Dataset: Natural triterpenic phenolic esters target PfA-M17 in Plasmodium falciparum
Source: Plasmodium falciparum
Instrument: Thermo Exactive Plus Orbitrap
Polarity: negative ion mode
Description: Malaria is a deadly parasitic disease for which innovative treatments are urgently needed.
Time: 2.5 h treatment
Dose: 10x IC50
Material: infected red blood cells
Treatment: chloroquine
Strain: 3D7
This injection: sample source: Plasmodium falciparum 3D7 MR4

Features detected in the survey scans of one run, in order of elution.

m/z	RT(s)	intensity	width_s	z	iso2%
427.352	1149	7.5e5	12	-	-
580.395	1149	7.1e5	4	-	-
296.150	1149	6.2e5	4	-	-
522.353	1149	6.0e5	10	-	-
303.228	1149	5.6e5	5	-	-
343.223	1149	5.6e5	41	-	-
333.194	1149	5.1e5	8	-	-
299.269	1149	4.6e5	6	-	-
613.405	1150	4.3e6	4	1	6
355.223	1150	2.4e6	12	1	-
313.212	1150	2.2e6	9	1	-
612.420	1150	1.8e6	8	1	-
373.233	1150	1.7e6	6	1	-
543.363	1150	1.4e6	8	-	-
387.241	1150	1.3e6	5	1	30
573.410	1150	1.0e6	4	1	-
327.180	1150	8.5e5	9	-	-
358.258	1150	8.3e5	7	-	-
591.400	1150	7.8e5	10	-	-
664.452	1150	7.6e5	7	1	-
627.420	1150	6.4e5	7	-	-
439.352	1150	6.4e5	7	-	-
556.431	1150	6.3e5	4	1	-
386.290	1150	5.5e5	6	-	-
455.384	1150	5.5e5	33	-	-
280.227	1150	5.4e5	6	-	-
596.426	1151	4.0e6	5	1	-
397.306	1151	2.7e6	10	1	-
351.264	1151	2.2e6	6	1	-
577.384	1151	1.5e6	5	1	-
610.404	1151	1.1e6	6	1	-
252.196	1151	1.0e6	11	-	-
251.176	1151	9.7e5	17	-	-
298.192	1151	8.8e5	3	-	-
523.337	1151	5.9e5	6	-	-
401.213	1151	5.9e5	5	-	-
585.410	1151	5.8e5	6	-	-
592.394	1151	3.0e6	4	1	-
648.457	1151	1.8e6	5	1	-
594.410	1151	1.7e6	5	1	-
552.400	1151	9.3e5	6	-	-
318.227	1152	1.8e6	11	1	-
293.175	1152	8.1e5	7	-	-
634.478	1152	6.4e5	5	-	-
555.399	1152	6.1e5	6	-	-
606.410	1152	2.1e6	4	1	-
607.395	1152	2.0e6	4	1	-
315.191	1152	1.9e6	4	1	-
609.373	1152	1.5e6	6	1	-
402.210	1152	1.3e6	5	-	-
372.218	1152	9.8e5	7	-	-
583.395	1152	8.0e5	7	-	-
255.171	1152	5.5e5	7	-	-
636.493	1152	5.5e5	6	-	-
652.452	1152	5.0e5	10	-	-
330.227	1153	4.5e6	7	1	-
358.203	1153	1.6e6	6	1	-
580.431	1153	1.6e6	4	1	-
610.441	1153	1.5e6	5	1	-
620.425	1153	7.0e5	6	-	-
647.425	1153	4.6e5	4	-	-
540.436	1153	4.4e5	5	-	-
594.447	1153	1.1e6	4	1	-
373.261	1153	9.8e5	7	-	-
608.426	1153	8.9e5	6	1	-
624.420	1153	6.7e5	7	-	-
307.238	1153	6.1e5	5	-	-
609.482	1153	5.8e5	4	-	-
622.404	1153	5.2e5	6	-	-
387.249	1153	4.8e5	16	-	-
623.498	1153	4.6e5	4	-	-
309.218	1154	4.1e6	7	1	-
371.290	1154	2.7e6	5	1	-
645.457	1154	2.6e6	3	1	-
425.337	1154	2.6e6	5	1	-
622.514	1154	1.4e6	4	1	-
344.257	1154	1.1e6	4	-	-
625.586	1154	6.7e5	3	-	-
568.504	1154	5.8e5	7	-	-
451.316	1154	5.5e5	5	-	-
345.194	1154	5.2e5	4	-	-
337.212	1154	5.1e5	26	-	-
650.435	1154	4.8e5	12	-	-
308.222	1154	4.7e5	16	-	-
418.243	1154	4.5e5	3	-	-
319.214	1154	4.3e6	4	1	36
596.535	1154	3.6e6	4	1	-
278.175	1154	3.0e6	6	1	-
313.248	1154	2.5e6	5	1	-
373.310	1154	1.9e6	5	1	91
349.225	1154	1.3e6	5	-	-
366.227	1154	1.3e6	19	1	-
612.530	1154	8.4e5	4	1	-
337.285	1154	8.2e5	6	-	-
311.197	1154	7.7e5	6	-	-
626.436	1154	7.3e5	6	-	-
541.457	1154	6.5e5	4	-	-
510.389	1154	6.4e5	4	-	-
418.314	1154	6.3e5	4	-	-
381.238	1154	6.1e5	29	-	-
258.206	1154	5.0e5	11	-	-
659.473	1154	4.8e5	3	-	-
626.545	1154	4.4e5	4	-	-
317.199	1154	4.4e5	3	-	-
610.513	1154	4.4e5	3	-	-
351.222	1154	4.3e5	3	-	-
340.231	1154	4.3e5	4	-	-
428.311	1155	2.5e6	6	1	-
423.321	1155	1.8e6	11	1	-
313.165	1155	1.7e6	4	-	-
384.241	1155	1.5e6	4	-	-
581.488	1155	1.4e6	4	1	-
702.515	1155	1.1e6	3	1	-
661.561	1155	1.1e6	3	1	-
697.536	1155	1.0e6	4	1	-
575.416	1155	9.9e5	4	1	-
351.227	1155	9.6e5	9	-	-
663.469	1155	7.9e5	4	1	-
331.238	1155	7.5e5	5	-	-
304.167	1155	7.5e5	4	-	-
368.206	1155	7.1e5	6	-	-
301.257	1155	4.5e5	11	-	-
356.243	1156	2.2e6	16	1	49
661.452	1156	2.1e6	4	1	-
345.238	1156	1.2e6	19	-	-
401.264	1156	8.7e5	9	-	-
410.290	1156	6.4e5	7	-	-
593.488	1156	6.3e5	6	-	-
347.209	1156	5.1e5	4	-	-
386.238	1156	5.1e5	4	-	-
291.207	1156	4.3e5	6	-	-
636.457	1156	3.9e6	4	1	-
631.478	1156	1.5e6	4	1	-
405.251	1156	4.8e5	10	-	-
561.389	1156	4.1e5	6	-	-
276.159	1157	4.7e6	6	1	-
429.295	1157	3.0e6	9	1	-
593.415	1157	2.0e6	7	1	-
329.196	1157	1.5e6	6	1	-
567.436	1157	1.3e6	7	-	-
551.441	1157	8.5e5	4	-	-
609.410	1157	7.3e5	8	-	-
569.415	1157	6.3e5	8	-	-
314.188	1157	5.3e5	5	-	-
424.305	1157	4.5e6	5	1	-
559.373	1157	2.8e6	4	1	-
625.514	1157	2.8e6	4	1	-
567.472	1157	1.8e6	6	1	-
567.399	1157	1.8e6	6	1	-
269.175	1157	1.1e6	9	-	-
603.436	1157	1.1e6	4	1	-
368.290	1157	8.3e5	6	-	-
512.357	1157	5.2e5	6	-	-
450.321	1157	5.1e5	3	-	-
537.389	1158	4.0e6	4	1	-
358.222	1158	2.4e6	22	1	-
523.373	1158	1.0e6	8	1	-
253.167	1158	8.4e5	4	-	-
343.226	1158	7.4e5	4	-	-
400.232	1158	1.2e6	6	-	-
372.238	1158	1.2e6	8	-	-
578.415	1158	1.1e6	5	1	-
293.222	1158	8.2e5	6	-	-
456.295	1158	8.1e5	6	-	-
549.389	1158	7.2e5	7	-	-
440.300	1158	6.7e5	6	-	-
535.373	1158	5.4e5	4	-	-
322.274	1158	5.1e5	6	-	-
438.284	1158	5.1e5	5	-	-
428.300	1158	4.6e5	4	-	-
403.259	1158	4.2e5	5	-	-
582.447	1159	3.1e6	6	1	-
553.420	1159	2.7e6	4	1	-
269.186	1159	2.3e6	5	1	-
316.248	1159	2.1e6	5	1	-
581.415	1159	1.8e6	7	1	-
595.431	1159	1.7e6	4	1	-
442.316	1159	1.3e6	6	1	-
666.468	1159	1.3e6	4	1	-
386.253	1159	1.1e6	8	1	-
401.337	1159	1.0e6	10	-	-
441.332	1159	9.0e5	10	-	-
583.467	1159	8.9e5	6	-	-
256.227	1159	7.2e5	5	-	-
329.207	1159	7.0e5	6	-	-
551.405	1159	6.8e5	7	-	-
495.342	1159	6.7e5	8	-	-
611.425	1159	6.2e5	7	-	-
464.300	1159	4.5e5	2	-	-
312.217	1160	4.4e6	7	1	-
270.206	1160	3.7e6	5	-	-
583.431	1160	2.1e6	5	1	-
520.363	1160	2.1e6	3	1	-
563.404	1160	1.6e6	7	1	-
333.217	1160	1.1e6	5	1	-
389.256	1160	9.3e5	6	-	-
496.363	1160	8.0e5	4	-	-
493.363	1160	6.8e5	8	-	-
302.232	1160	6.4e5	7	-	-
497.394	1160	5.6e5	7	-	-
